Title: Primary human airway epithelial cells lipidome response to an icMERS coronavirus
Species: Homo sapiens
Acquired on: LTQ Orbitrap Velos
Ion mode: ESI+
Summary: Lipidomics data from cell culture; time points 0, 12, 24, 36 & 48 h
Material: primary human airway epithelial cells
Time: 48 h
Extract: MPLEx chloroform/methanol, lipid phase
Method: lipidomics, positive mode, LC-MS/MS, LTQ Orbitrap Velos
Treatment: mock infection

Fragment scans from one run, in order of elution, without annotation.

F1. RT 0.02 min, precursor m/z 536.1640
149.0447 (47), 167.0553 (14), 221.0843 (10), 223.0633 (9), 225.0424 (3), 239.0948 (6), 281.0508 (55), 299.0614 (100), 326.9651 (4), 341.0172 (7), 344.9761 (20), 359.0282 (16), 415.0361 (42)

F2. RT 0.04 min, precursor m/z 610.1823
149.0446 (15), 167.0552 (6), 221.0841 (23), 239.0946 (17), 281.0506 (12), 285.0091 (27), 299.0613 (21), 344.9760 (5), 355.0695 (100), 400.9841 (11), 415.0357 (10), 418.9944 (8)

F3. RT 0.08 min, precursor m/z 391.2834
71.0664 (19), 113.0666 (28), 148.9417 (100), 166.9630 (20), 261.0580 (21), 279.1201 (89), 331.2843 (7), 346.9874 (6), 373.1262 (13), 374.0612 (5)

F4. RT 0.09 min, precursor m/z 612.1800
149.0446 (24), 221.0840 (26), 239.0945 (18), 281.0507 (11), 285.0091 (26), 286.0084 (8), 287.0064 (18), 299.0611 (20), 301.0585 (15), 355.0694 (64), 356.0694 (39), 357.0669 (100), 402.9821 (11), 417.0331 (12)

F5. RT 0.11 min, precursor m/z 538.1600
149.0445 (91), 150.0429 (11), 151.0411 (22), 167.0549 (33), 281.0507 (44), 282.0512 (21), 283.0476 (55), 299.0610 (79), 300.0616 (36), 301.0581 (100), 344.9745 (16), 346.9732 (40), 361.0241 (17), 417.0335 (30)

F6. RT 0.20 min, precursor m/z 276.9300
98.9752 (100), 106.8936 (13), 108.0017 (13), 116.9850 (15), 142.9134 (11), 148.9795 (13), 165.0698 (23), 197.1681 (14), 203.1010 (12), 235.1286 (17), 235.1686 (24), 252.9326 (14), 259.1682 (19), 276.9308 (28)

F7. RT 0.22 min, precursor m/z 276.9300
203.2590 (9), 217.0455 (21), 219.0675 (18), 221.1313 (15), 231.0542 (23), 232.0013 (12), 233.1182 (14), 235.0804 (43), 235.9100 (25), 241.1837 (29), 258.1721 (10), 259.1104 (100), 260.0970 (42), 268.2707 (15)

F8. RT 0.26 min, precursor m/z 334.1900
97.0310 (27), 100.9210 (28), 109.0395 (18), 131.0149 (17), 149.1213 (30), 169.1608 (27), 171.2027 (33), 187.1159 (14), 274.2082 (14), 289.2126 (31), 290.0673 (18), 299.1839 (17), 316.2557 (52), 317.2220 (100)

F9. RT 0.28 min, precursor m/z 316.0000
117.0508 (21), 118.1293 (22), 181.8229 (13), 218.0295 (11), 227.2503 (12), 256.2788 (14), 258.9629 (14), 269.3013 (16), 272.1299 (20), 281.2158 (27), 297.2811 (28), 298.1787 (22), 299.1832 (100), 300.0684 (18)

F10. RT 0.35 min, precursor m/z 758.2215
149.0447 (60), 167.0549 (20), 221.0835 (30), 225.0429 (33), 239.0947 (24), 281.0506 (51), 285.0088 (13), 299.0612 (100), 341.0179 (26), 344.9756 (17), 355.0694 (38), 359.0279 (78), 415.0359 (48), 429.0859 (14)

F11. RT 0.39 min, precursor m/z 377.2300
205.2494 (11), 219.0428 (18), 259.2240 (11), 264.8527 (26), 289.1809 (15), 303.2475 (10), 317.1594 (35), 319.0654 (30), 324.3853 (11), 333.2266 (20), 341.3026 (36), 359.2407 (100), 360.2028 (22), 361.0620 (14)

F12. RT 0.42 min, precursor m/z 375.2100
245.0207 (14), 265.0426 (12), 276.9084 (12), 297.7344 (12), 301.1686 (21), 312.1216 (21), 315.1728 (24), 316.0722 (16), 317.2183 (20), 331.0080 (14), 334.8303 (16), 339.2888 (21), 357.1319 (100), 358.1771 (92)

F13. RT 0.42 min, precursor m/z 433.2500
98.9841 (100), 208.9523 (19), 210.9496 (28), 320.9198 (4)

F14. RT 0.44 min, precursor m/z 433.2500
141.0307 (8), 211.0039 (12), 318.9068 (11), 320.8770 (100), 321.6520 (7), 322.8994 (67), 343.1193 (7), 345.0039 (13), 373.0194 (10), 387.1192 (10), 397.1579 (7), 398.1739 (8), 415.1610 (50), 416.2212 (41)

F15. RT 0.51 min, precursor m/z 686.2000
149.0443 (44), 221.0841 (34), 225.0424 (41), 239.0934 (33), 341.0174 (46), 343.0154 (45), 355.0693 (42), 356.0674 (27), 357.0661 (67), 359.0274 (100), 360.0277 (45), 361.0254 (91), 429.0854 (23), 431.0862 (43)

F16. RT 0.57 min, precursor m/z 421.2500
154.9134 (6), 323.0229 (6), 343.2040 (8), 348.9646 (9), 358.2521 (7), 361.0891 (18), 362.0664 (7), 363.3053 (20), 377.1927 (10), 385.4092 (7), 386.3021 (8), 394.9416 (7), 403.0854 (100), 404.1574 (29)

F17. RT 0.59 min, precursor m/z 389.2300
279.2507 (21), 287.1309 (20), 290.9338 (21), 326.1497 (37), 327.1157 (20), 329.0192 (30), 331.1552 (51), 343.1988 (31), 344.9631 (45), 353.2593 (22), 354.2007 (13), 357.2599 (16), 371.1628 (100), 372.2676 (87)

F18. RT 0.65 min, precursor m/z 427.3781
110.9949 (8), 128.9608 (22), 185.0629 (21), 203.0805 (5), 269.2031 (100), 287.2094 (27), 295.2775 (5), 296.7002 (3), 297.3352 (9), 315.2535 (36), 367.2041 (5), 395.2596 (4), 409.2670 (14), 410.2687 (4)

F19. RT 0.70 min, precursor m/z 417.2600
271.2297 (20), 329.2294 (11), 339.0924 (19), 353.3841 (11), 356.9995 (64), 358.8517 (14), 363.2877 (11), 371.2438 (20), 382.1983 (23), 394.3179 (12), 398.7579 (41), 399.4079 (100), 400.3252 (31), 401.0311 (12)

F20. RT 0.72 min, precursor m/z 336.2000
168.9855 (12), 254.8875 (16), 262.1819 (12), 276.0830 (11), 279.2121 (17), 291.1635 (15), 292.1587 (10), 294.0959 (11), 295.1227 (20), 300.1559 (12), 301.1751 (25), 318.2622 (100), 319.2841 (98), 319.9348 (19)

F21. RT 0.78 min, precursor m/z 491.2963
341.3468 (8), 372.9650 (10), 385.1196 (10), 387.2712 (9), 403.0732 (18), 406.2599 (8), 416.2608 (10), 417.3329 (28), 431.0707 (26), 433.0844 (14), 443.3761 (8), 456.3345 (11), 473.2074 (100), 474.3825 (65)

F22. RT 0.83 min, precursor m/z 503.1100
221.0784 (10), 281.0297 (100), 299.2207 (13), 341.1028 (13), 405.0981 (7), 415.1516 (57), 427.0781 (9), 442.9945 (15), 459.0690 (9), 468.1677 (8), 484.2635 (15), 485.2771 (67), 486.1900 (13), 494.7046 (18)

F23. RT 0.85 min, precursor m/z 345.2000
163.0444 (10), 179.1405 (14), 197.1003 (14), 201.2215 (21), 227.2827 (12), 257.2417 (19), 271.3328 (11), 285.9337 (12), 299.2525 (10), 300.0683 (9), 301.0143 (12), 315.1233 (16), 327.1879 (100), 328.1500 (48)

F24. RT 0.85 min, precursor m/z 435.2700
93.9203 (4), 96.9259 (7), 98.9840 (100), 208.9514 (6), 210.9484 (13), 309.8723 (6), 315.7360 (6), 327.3010 (5), 345.0775 (5), 366.2917 (6), 376.4571 (5), 383.3272 (8), 394.2531 (6), 422.7072 (7)

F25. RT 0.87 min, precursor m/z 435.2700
321.0323 (32), 323.0720 (66), 325.0239 (34), 329.2953 (12), 333.2773 (12), 347.3032 (26), 377.4362 (11), 390.4220 (18), 391.2790 (14), 399.4026 (30), 404.1908 (14), 415.1448 (13), 417.1618 (100), 418.2679 (12)

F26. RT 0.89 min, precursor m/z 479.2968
225.1329 (9), 304.9605 (11), 380.9454 (24), 389.2204 (8), 417.0826 (11), 419.0935 (49), 420.4785 (12), 421.3101 (35), 434.1274 (11), 443.3045 (25), 444.3724 (14), 461.0889 (100), 462.1287 (37), 479.3005 (16)

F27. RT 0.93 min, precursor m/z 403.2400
163.0983 (15), 183.1022 (18), 271.2265 (13), 283.3087 (12), 312.8596 (15), 329.1552 (18), 342.8564 (20), 343.9949 (11), 358.6682 (22), 359.3281 (26), 368.1225 (12), 381.9471 (16), 385.0711 (100), 386.2543 (79)

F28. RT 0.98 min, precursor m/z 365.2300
237.1043 (9), 259.2305 (7), 265.1731 (14), 267.0925 (8), 305.1759 (28), 307.1101 (23), 319.2277 (7), 321.2148 (18), 329.3277 (20), 330.2955 (8), 335.7365 (6), 347.2234 (100), 348.1050 (17), 349.3188 (6)

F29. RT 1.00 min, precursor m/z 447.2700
99.1135 (7), 140.9433 (8), 289.0935 (18), 307.1175 (6), 327.0864 (6), 341.1801 (4), 343.0991 (8), 347.2856 (5), 375.0653 (6), 386.9406 (7), 412.2303 (5), 429.2645 (15), 430.2315 (15), 431.1884 (100)

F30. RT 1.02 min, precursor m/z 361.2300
151.1909 (7), 263.1844 (16), 287.1586 (9), 289.2372 (9), 300.1082 (17), 301.0648 (22), 302.0031 (8), 303.3095 (12), 316.1810 (10), 317.1360 (18), 326.1957 (15), 331.1219 (9), 343.0381 (100), 344.0488 (23)

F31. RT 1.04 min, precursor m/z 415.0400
209.1421 (10), 251.1852 (12), 255.2161 (10), 267.2222 (8), 327.1593 (32), 330.9850 (10), 355.0502 (49), 356.2778 (11), 357.1821 (16), 369.6751 (13), 371.2981 (8), 397.1590 (100), 398.2282 (41), 406.7330 (13)

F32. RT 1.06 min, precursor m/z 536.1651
149.0446 (49), 167.0551 (16), 221.0840 (9), 223.0632 (10), 225.0424 (3), 239.0945 (6), 281.0505 (56), 299.0612 (100), 326.9648 (3), 341.0170 (7), 344.9758 (18), 359.0276 (14), 415.0357 (45), 503.1077 (3)

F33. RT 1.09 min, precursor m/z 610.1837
149.0446 (16), 167.0551 (6), 221.0840 (25), 239.0945 (17), 281.0505 (12), 285.0091 (27), 299.0611 (23), 344.9759 (5), 355.0694 (100), 400.9839 (10), 415.0356 (11), 418.9946 (8)

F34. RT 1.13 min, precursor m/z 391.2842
113.0688 (40), 148.9807 (86), 166.9854 (23), 261.1791 (17), 279.1398 (100), 331.2902 (3), 373.3422 (16), 374.2653 (6)

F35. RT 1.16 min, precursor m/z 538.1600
149.0446 (100), 151.0414 (21), 167.0550 (31), 221.0839 (13), 281.0507 (50), 282.0514 (19), 283.0478 (55), 299.0613 (85), 300.0619 (36), 301.0584 (95), 344.9758 (18), 346.9736 (43), 361.0251 (22), 417.0346 (29)

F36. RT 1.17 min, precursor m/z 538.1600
281.0952 (11), 282.1205 (4), 283.0785 (14), 505.1534 (43), 521.1202 (100)

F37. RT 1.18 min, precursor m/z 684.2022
149.0446 (28), 167.0551 (9), 221.0837 (31), 225.0424 (31), 239.0944 (23), 281.0504 (12), 285.0086 (20), 299.0607 (17), 341.0167 (44), 355.0692 (60), 359.0276 (100), 400.9838 (8), 418.9938 (9), 429.0878 (34)

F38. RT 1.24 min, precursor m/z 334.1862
97.0856 (15), 101.0276 (38), 109.1241 (43), 111.1384 (16), 115.1345 (19), 123.0166 (23), 149.0545 (14), 169.0912 (33), 171.1544 (34), 187.1215 (15), 271.1882 (30), 299.1475 (29), 316.1940 (57), 317.2022 (100)

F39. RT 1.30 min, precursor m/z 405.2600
153.1185 (11), 293.1135 (15), 329.1744 (20), 331.1976 (10), 335.7164 (10), 342.8221 (11), 345.1047 (23), 346.9626 (15), 360.9028 (43), 361.8214 (11), 370.3611 (9), 387.1538 (93), 388.0491 (100), 388.8313 (9)

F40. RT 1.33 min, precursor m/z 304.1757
185.1755 (25), 194.1159 (24), 227.1872 (16), 241.1952 (22), 246.0777 (12), 255.3134 (24), 258.9626 (23), 262.0486 (35), 268.1955 (19), 269.1259 (56), 286.2442 (76), 287.2046 (100), 288.1819 (22), 295.7047 (21)

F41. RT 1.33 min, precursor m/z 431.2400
98.9841 (100), 149.0443 (4), 208.9526 (35), 210.9496 (15), 343.0122 (7), 361.0249 (20), 413.0762 (19)

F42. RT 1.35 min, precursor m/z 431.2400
209.1201 (6), 211.0276 (6), 318.9539 (58), 320.9135 (100), 341.0693 (15), 341.9177 (10), 343.0710 (53), 357.2775 (7), 371.1404 (13), 372.0720 (6), 373.0414 (5), 387.0559 (6), 413.1120 (33), 414.0428 (14)

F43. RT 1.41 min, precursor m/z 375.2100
212.0710 (17), 235.2542 (22), 264.9543 (20), 277.1085 (20), 281.1650 (17), 285.2342 (20), 313.0698 (18), 315.0508 (58), 331.2169 (27), 345.1207 (28), 347.1047 (26), 357.0026 (86), 358.1862 (100), 367.1539 (29)

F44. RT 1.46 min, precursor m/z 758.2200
149.0448 (79), 167.0550 (28), 221.0838 (38), 225.0426 (37), 239.0943 (26), 281.0506 (51), 285.0094 (21), 299.0613 (100), 341.0175 (42), 344.9757 (32), 355.0696 (45), 359.0279 (90), 415.0369 (38), 429.0885 (8)

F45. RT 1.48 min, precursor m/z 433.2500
98.9840 (100), 208.9524 (20), 210.9498 (28), 212.9463 (4), 320.9199 (6), 322.9158 (4)

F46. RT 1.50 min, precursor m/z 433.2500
209.0139 (10), 210.9909 (17), 293.2057 (6), 312.9540 (12), 318.9302 (22), 320.8770 (100), 321.7237 (12), 322.9131 (78), 323.8278 (7), 343.1137 (7), 372.9010 (7), 389.3481 (7), 415.2335 (36), 416.2363 (17)

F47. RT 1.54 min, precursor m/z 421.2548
155.0987 (9), 276.1692 (9), 323.2116 (10), 342.0973 (12), 361.0048 (35), 361.9671 (25), 377.1270 (14), 378.9896 (17), 385.4644 (22), 386.2390 (13), 389.4243 (9), 403.1607 (100), 404.1452 (25), 415.4091 (13)

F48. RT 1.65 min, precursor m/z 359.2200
211.1400 (17), 239.1934 (6), 262.1152 (7), 271.1360 (19), 277.2104 (7), 287.0190 (15), 297.3231 (7), 299.0134 (24), 301.0283 (10), 315.0575 (17), 323.1906 (16), 324.2442 (10), 341.0243 (100), 342.1189 (55)

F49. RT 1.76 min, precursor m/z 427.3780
110.9470 (7), 128.9869 (18), 185.1306 (13), 203.0618 (5), 269.1725 (100), 287.2215 (15), 315.2128 (34), 367.0976 (7), 391.1363 (4), 409.1723 (14), 410.1448 (4)

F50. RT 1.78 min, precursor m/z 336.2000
97.0554 (9), 99.1142 (7), 123.1178 (7), 153.1036 (8), 190.9450 (7), 261.2039 (14), 276.1707 (19), 277.1035 (7), 291.9763 (9), 295.0847 (22), 300.1048 (16), 301.1810 (34), 318.3036 (100), 319.1950 (42)

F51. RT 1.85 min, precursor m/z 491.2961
239.1909 (15), 393.1143 (23), 402.9984 (32), 419.1449 (20), 427.8370 (18), 428.9984 (14), 431.3707 (40), 447.1472 (18), 447.9286 (23), 450.9983 (14), 455.1895 (28), 463.1099 (21), 473.2036 (100), 474.2516 (66)

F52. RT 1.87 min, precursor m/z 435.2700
94.0439 (5), 98.9840 (100), 106.8940 (6), 120.1445 (5), 208.9517 (12), 210.9496 (35), 212.9464 (6), 248.1630 (6), 298.6782 (6), 322.9130 (7), 333.6861 (6)

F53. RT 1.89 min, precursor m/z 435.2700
209.0380 (10), 303.1129 (12), 305.1271 (9), 320.9456 (60), 322.8800 (56), 324.9503 (31), 333.0291 (13), 347.1777 (10), 361.2397 (9), 375.0093 (36), 392.0143 (12), 405.3471 (15), 417.2962 (100), 418.3159 (29)

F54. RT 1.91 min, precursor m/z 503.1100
221.1480 (32), 281.0650 (100), 341.2603 (21), 354.9209 (21), 405.2992 (18), 415.2182 (67), 440.9399 (9), 443.0693 (12), 457.0760 (11), 460.8275 (12), 484.4567 (11), 485.1985 (61), 486.1907 (20), 494.8284 (9)

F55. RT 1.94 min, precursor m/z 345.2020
137.1099 (14), 173.0918 (10), 183.1017 (14), 206.1110 (12), 213.1939 (9), 269.2257 (14), 273.2438 (14), 282.1407 (13), 283.2928 (22), 286.2282 (17), 287.2034 (15), 327.0625 (100), 328.2137 (66), 337.1884 (11)

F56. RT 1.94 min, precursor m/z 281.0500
106.8929 (3), 109.1003 (2), 111.0442 (2), 123.0807 (4), 137.0960 (4), 160.8806 (2), 175.1113 (3), 193.1198 (4), 221.1169 (3), 235.1295 (4), 254.9417 (5), 263.1251 (5), 263.1631 (3), 281.0504 (100)

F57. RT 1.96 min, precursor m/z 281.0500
123.1667 (6), 155.1075 (5), 175.1199 (4), 193.2383 (9), 195.2135 (4), 221.2207 (8), 223.2126 (12), 235.2629 (17), 237.0042 (5), 245.2227 (9), 253.2594 (5), 262.2959 (8), 263.1763 (100), 264.1054 (9)

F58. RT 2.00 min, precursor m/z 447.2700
141.1396 (10), 289.1097 (10), 307.2658 (6), 354.1655 (3), 357.0869 (3), 386.9979 (10), 389.2432 (5), 401.2475 (3), 402.8411 (3), 412.1310 (6), 429.1397 (32), 430.0923 (26), 431.1263 (100)

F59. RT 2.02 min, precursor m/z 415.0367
255.2497 (18), 301.1043 (10), 313.2387 (11), 316.9655 (9), 327.1211 (29), 355.0956 (29), 357.2464 (11), 368.3970 (9), 369.1948 (8), 379.0943 (13), 396.0834 (11), 397.2383 (100), 398.1280 (34), 406.3983 (9)

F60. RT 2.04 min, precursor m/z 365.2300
169.1774 (10), 202.9906 (7), 248.1404 (6), 249.2884 (9), 267.1579 (8), 303.0586 (7), 305.0988 (25), 305.8846 (9), 307.0833 (7), 321.2574 (6), 326.2079 (8), 329.3183 (10), 347.2711 (100), 348.1950 (14)

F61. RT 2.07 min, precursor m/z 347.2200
90.0362 (7), 151.0931 (11), 200.9894 (8), 209.0990 (9), 219.1201 (8), 247.2585 (8), 260.7264 (7), 285.0559 (7), 287.3046 (22), 301.1120 (9), 302.1701 (9), 304.0543 (7), 329.1878 (100), 330.1825 (23)

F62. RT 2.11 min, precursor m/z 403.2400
271.1954 (12), 327.0271 (9), 329.2043 (31), 331.2481 (8), 341.1285 (9), 343.2073 (26), 357.2266 (15), 358.9113 (15), 367.4513 (8), 368.2599 (9), 377.0747 (8), 385.3165 (100), 386.2870 (43), 386.9532 (10)

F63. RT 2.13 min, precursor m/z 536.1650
149.0447 (49), 167.0551 (16), 221.0841 (10), 223.0634 (9), 225.0426 (3), 239.0948 (7), 281.0507 (54), 299.0613 (100), 326.9645 (4), 341.0171 (8), 344.9760 (20), 359.0279 (16), 415.0360 (44), 503.1066 (3)

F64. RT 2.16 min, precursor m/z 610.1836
149.0446 (15), 167.0551 (5), 221.0841 (23), 239.0946 (16), 281.0507 (12), 285.0092 (27), 299.0612 (22), 344.9760 (5), 355.0696 (100), 400.9842 (10), 415.0357 (10), 418.9948 (8)

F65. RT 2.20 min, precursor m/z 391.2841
113.0839 (30), 149.0111 (100), 167.0428 (20), 261.2468 (16), 279.1741 (93), 328.8443 (3), 331.1408 (3), 373.3129 (12), 374.2689 (7)

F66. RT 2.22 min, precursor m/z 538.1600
149.0446 (93), 151.0412 (24), 167.0550 (31), 221.0840 (12), 281.0504 (49), 282.0510 (23), 283.0477 (49), 299.0612 (85), 300.0620 (40), 301.0582 (100), 344.9735 (18), 346.9735 (44), 361.0256 (16), 417.0338 (32)

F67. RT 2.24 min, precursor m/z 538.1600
280.9757 (8), 282.0192 (4), 283.0018 (11), 505.1039 (38), 521.0717 (100), 521.7278 (4)

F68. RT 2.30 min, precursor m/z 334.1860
101.1038 (48), 115.1039 (23), 149.1510 (22), 169.2129 (49), 171.1373 (35), 183.1212 (14), 187.2183 (26), 199.0839 (19), 204.1346 (19), 241.9429 (17), 274.1464 (21), 299.0903 (39), 316.2564 (96), 317.2674 (100)

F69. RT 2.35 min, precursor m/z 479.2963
365.2396 (18), 374.9536 (14), 391.4019 (11), 393.2834 (17), 405.2321 (21), 416.1779 (14), 417.1729 (22), 418.8773 (57), 420.0862 (24), 421.1995 (19), 435.4084 (25), 443.3514 (13), 461.1236 (100), 462.2053 (39)

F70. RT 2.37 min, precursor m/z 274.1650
214.0531 (3), 239.0876 (26), 256.3125 (13), 257.1354 (100)

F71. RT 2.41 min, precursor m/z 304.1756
101.0440 (10), 127.9757 (10), 169.1213 (20), 185.0339 (18), 234.9155 (11), 244.2178 (12), 248.1122 (9), 259.2281 (16), 260.0899 (11), 262.9985 (9), 269.0378 (10), 276.9256 (12), 286.1765 (42), 287.0841 (100)

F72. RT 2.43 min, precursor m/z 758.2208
149.0445 (54), 167.0551 (20), 221.0839 (34), 225.0422 (27), 239.0946 (24), 281.0504 (51), 285.0086 (10), 299.0609 (100), 341.0165 (33), 344.9772 (15), 355.0692 (41), 359.0275 (65), 415.0356 (50), 429.0864 (15)

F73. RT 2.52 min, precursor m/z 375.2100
243.2252 (12), 253.3076 (11), 255.3069 (20), 265.0063 (31), 275.0336 (9), 277.0862 (21), 319.3333 (24), 326.9269 (13), 329.1682 (26), 333.8568 (16), 339.2612 (54), 340.3340 (20), 357.2864 (100), 358.3067 (68)

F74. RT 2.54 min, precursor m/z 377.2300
220.9254 (5), 247.1842 (8), 263.2075 (4), 278.9595 (21), 295.1491 (6), 296.1459 (4), 317.1185 (7), 319.0841 (5), 331.1343 (12), 332.0542 (4), 341.1534 (8), 342.2074 (9), 359.0794 (100), 360.2132 (32)

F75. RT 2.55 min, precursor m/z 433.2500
98.9841 (100), 208.9530 (21), 210.9501 (25), 212.9468 (4), 320.9176 (4), 322.9209 (3)

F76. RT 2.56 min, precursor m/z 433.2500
211.0343 (25), 318.8775 (14), 320.9831 (100), 321.9091 (21), 322.9203 (85), 324.0381 (10), 335.0966 (22), 352.9517 (8), 373.3763 (10), 389.4272 (10), 397.3348 (29), 398.2631 (10), 415.1453 (79), 416.2906 (71)

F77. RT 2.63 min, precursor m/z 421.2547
251.2956 (3), 301.0567 (4), 323.0033 (6), 359.4209 (6), 363.2737 (8), 375.1514 (5), 376.1255 (4), 380.0255 (3), 385.2836 (5), 403.3120 (77), 404.2897 (12), 412.4434 (100), 413.2882 (14)

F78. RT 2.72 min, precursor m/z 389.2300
301.2039 (7), 311.2341 (8), 326.2692 (6), 333.2369 (11), 343.2180 (24), 344.1591 (12), 345.2185 (8), 353.2728 (12), 354.1769 (13), 357.1740 (6), 361.2327 (7), 371.1930 (100), 372.1662 (67), 380.2264 (14)

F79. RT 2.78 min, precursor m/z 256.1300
156.1380 (11), 174.1485 (100), 256.1307 (22)

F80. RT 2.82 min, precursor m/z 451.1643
331.1276 (4), 387.1823 (52), 395.1123 (100), 395.7355 (4), 406.2158 (3), 433.1513 (48), 434.1116 (3), 442.7865 (4)

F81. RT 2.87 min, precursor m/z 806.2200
341.3031 (4), 603.7396 (8), 620.6799 (12), 621.6123 (47), 701.6522 (17), 708.5884 (6), 740.8862 (4), 762.5435 (4), 770.3326 (7), 771.2477 (100), 787.7341 (8), 788.5758 (41), 789.2806 (52), 790.0535 (5)

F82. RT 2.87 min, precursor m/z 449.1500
260.9921 (7), 337.0229 (32), 393.0853 (100), 449.1480 (30)

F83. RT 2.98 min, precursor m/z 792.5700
521.4999 (7), 605.6547 (14), 606.6625 (17), 607.6172 (100), 774.5670 (6)

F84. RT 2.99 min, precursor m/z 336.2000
97.0853 (12), 101.0914 (22), 113.0857 (11), 115.0358 (29), 123.0153 (21), 131.0851 (11), 141.0169 (10), 169.0507 (18), 285.1071 (14), 291.0841 (20), 300.2532 (10), 301.1945 (21), 318.2382 (100), 319.2110 (86)

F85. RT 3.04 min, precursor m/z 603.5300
247.3077 (19), 265.2801 (55), 303.1986 (13), 339.3772 (13), 341.2702 (34), 504.1355 (14), 515.4651 (27), 529.5375 (20), 567.7679 (25), 568.4770 (40), 569.4890 (12), 585.3553 (100), 586.3367 (92), 594.7778 (14)

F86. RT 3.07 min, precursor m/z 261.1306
149.1373 (9), 156.0671 (6), 169.9736 (16), 183.1904 (6), 184.1018 (8), 201.1851 (10), 203.0641 (7), 205.0414 (6), 215.1900 (13), 216.1255 (6), 219.2094 (13), 226.1903 (16), 243.1016 (100), 244.1122 (26)

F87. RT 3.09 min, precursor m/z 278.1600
99.0679 (12), 123.0010 (10), 174.0692 (11), 196.1277 (10), 204.1405 (27), 206.2401 (9), 214.1986 (23), 215.1485 (13), 219.2177 (16), 220.2114 (9), 242.2914 (13), 243.1651 (55), 260.1997 (100), 261.2018 (29)

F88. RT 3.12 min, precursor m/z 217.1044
83.0518 (48), 98.1061 (100), 113.1372 (51), 134.9767 (34), 138.0909 (74), 155.0300 (69), 156.0468 (82), 157.1019 (29), 159.1767 (23), 172.2008 (52), 173.0223 (51), 187.1081 (86), 199.1028 (95), 200.1344 (71)

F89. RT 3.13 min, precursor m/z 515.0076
104.9922 (37), 186.9950 (100), 268.9980 (51)

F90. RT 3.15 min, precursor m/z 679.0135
104.9921 (10), 186.9949 (44), 268.9979 (100)

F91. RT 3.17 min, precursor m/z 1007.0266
104.9918 (5), 186.9948 (13), 268.9981 (100), 351.0011 (9), 433.0015 (18)
